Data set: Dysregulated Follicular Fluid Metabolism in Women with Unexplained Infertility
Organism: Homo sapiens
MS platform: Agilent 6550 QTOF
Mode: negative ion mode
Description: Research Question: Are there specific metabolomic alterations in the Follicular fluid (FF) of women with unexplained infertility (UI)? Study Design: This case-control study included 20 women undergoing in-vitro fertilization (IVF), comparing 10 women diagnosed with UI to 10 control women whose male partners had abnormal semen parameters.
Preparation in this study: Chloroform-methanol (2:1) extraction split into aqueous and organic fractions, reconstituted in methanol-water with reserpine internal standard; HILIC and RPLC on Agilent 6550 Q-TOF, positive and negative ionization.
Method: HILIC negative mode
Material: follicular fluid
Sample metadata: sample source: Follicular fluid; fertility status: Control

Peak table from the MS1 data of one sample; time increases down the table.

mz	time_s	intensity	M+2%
638.9428	262	6.9e3	-
772.5169	262	5.1e3	-
801.5974	262	4.8e3	-
843.6407	262	4.7e3	-
715.5608	262	3.6e3	-
797.4857	262	2.9e3	-
713.5441	262	2.5e3	-
827.6122	262	2.2e3	-
743.5919	262	2.2e3	-
737.5257	266	1.6e5	36
747.5548	266	1.3e5	10
687.5335	266	3.7e4	10
750.5327	266	3.2e4	-
766.5312	266	3.2e4	-
722.5014	266	1.8e4	-
745.5382	266	1.8e4	-
762.4969	266	1.4e4	-
723.5064	266	1.3e4	-
724.5146	266	1.2e4	-
775.5768	266	1.2e4	-
709.4936	266	1.0e4	39
719.5226	266	9.5e3	-
790.5269	266	8.9e3	-
685.5175	266	6.3e3	-
733.5362	266	4.7e3	-
778.5580	266	4.6e3	42
659.5021	266	3.9e3	-
742.5274	270	1.7e4	26
726.5290	270	6.8e3	-
768.5411	270	6.4e3	-
698.5014	270	3.9e3	-
700.5153	270	2.5e3	-
728.5411	270	2.3e3	-
827.5458	270	1.7e3	-
588.3210	274	4.6e4	27
578.2921	274	2.9e4	42
528.2989	274	2.3e4	-
612.3204	274	1.1e4	-
594.3661	274	7.0e3	-
714.4970	274	6.9e3	-
602.2910	274	6.9e3	53
584.3381	274	5.5e3	37
283.2582	274	4.8e3	-
534.3449	274	4.2e3	-
588.9474	274	4.2e3	-
716.5112	274	3.9e3	-
614.3365	274	3.3e3	-
592.3483	274	3.2e3	-
582.3117	274	3.2e3	-
142.0620	274	2.5e3	-
568.3535	280	2.3e5	4
558.3229	280	1.2e5	28
508.3325	280	1.1e5	4
564.3219	280	1.1e5	-
566.3371	280	1.0e5	-
504.3010	280	5.8e4	-
556.3050	280	5.5e4	-
506.3164	280	5.1e4	-
554.2941	280	5.0e4	-
494.3167	280	7.3e3	-
544.3101	280	5.5e3	-
281.2428	280	2.9e3	-
279.2276	280	2.5e3	-
546.3065	280	2.0e3	-
624.2831	280	1.8e3	-
540.3231	283	9.7e5	4
480.3025	283	5.8e5	3
530.2945	283	4.5e5	31
255.2274	283	1.8e4	-
538.3065	283	1.1e4	-
478.2851	283	7.3e3	-
526.3041	283	4.6e3	-
552.3523	283	3.7e3	-
608.3073	283	3.5e3	-
466.2873	283	3.4e3	-
623.3312	283	3.4e3	-
537.3219	283	2.4e3	-
598.2796	283	1.9e3	-
512.2902	287	8.2e3	-
452.2703	287	7.1e3	-
502.2622	287	4.0e3	-
538.9507	292	3.8e3	-
847.0297	292	1.7e3	-
801.0138	292	1.7e3	-
820.5460	292	1.6e3	-
981.0332	294	2.1e3	-
997.0349	294	2.1e3	-
975.0351	294	2.0e3	-
925.0287	294	1.9e3	-
841.0257	294	1.9e3	-
927.0347	294	1.9e3	-
794.5292	294	1.9e3	-
935.0285	294	1.8e3	-
879.0248	294	1.8e3	-
869.0284	294	1.8e3	-
989.0361	294	1.8e3	-
859.0265	294	1.8e3	-
969.0253	294	1.7e3	-
913.0312	294	1.7e3	-
967.0283	294	1.7e3	-
